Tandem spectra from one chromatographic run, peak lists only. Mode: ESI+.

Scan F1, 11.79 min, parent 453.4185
strong (>30%): 453.4177
medium (5-30%): 172.1133 450.4084 451.4116
weak (<5%): 125.1060 153.1300 188.1187 255.1847 299.2510 309.2421

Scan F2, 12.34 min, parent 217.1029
strong (>30%): 217.1048
medium (5-30%): 158.9349

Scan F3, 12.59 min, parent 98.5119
strong (>30%): 87.0043 96.0096
medium (5-30%): 86.0067 90.9478 95.0119 97.0099

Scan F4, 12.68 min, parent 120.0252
strong (>30%): 85.0095 95.0139 95.9416 96.9947 97.0155 106.0180 109.9716 114.0207
medium (5-30%): 114.9479

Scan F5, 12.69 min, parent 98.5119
strong (>30%): 96.0092 97.0087
medium (5-30%): 86.0066 87.0036 87.1186 88.0042 89.0029 89.9648 95.0109 96.0776

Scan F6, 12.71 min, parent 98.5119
strong (>30%): 87.0037 96.0096 97.0097
medium (5-30%): 86.0073 88.0058 90.9446

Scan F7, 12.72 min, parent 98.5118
strong (>30%): 87.0030 96.0086 97.0093
medium (5-30%): 74.9375 77.9985 85.0089 86.0068 88.0033 90.9464 96.0392

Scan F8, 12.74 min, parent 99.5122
strong (>30%): 87.0048 96.0092 97.0087
medium (5-30%): 88.0060 89.0007 98.0062
weak (<5%): 77.9955 96.0644 96.0912

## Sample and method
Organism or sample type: Homo sapiens
Mass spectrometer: maXis
Preparation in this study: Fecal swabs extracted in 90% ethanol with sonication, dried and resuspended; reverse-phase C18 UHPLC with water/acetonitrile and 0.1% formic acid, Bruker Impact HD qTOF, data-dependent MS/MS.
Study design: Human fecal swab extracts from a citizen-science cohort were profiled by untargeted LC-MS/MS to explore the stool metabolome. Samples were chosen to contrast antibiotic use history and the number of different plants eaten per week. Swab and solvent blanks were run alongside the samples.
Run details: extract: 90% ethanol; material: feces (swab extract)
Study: AMG 500 09202016
Tags: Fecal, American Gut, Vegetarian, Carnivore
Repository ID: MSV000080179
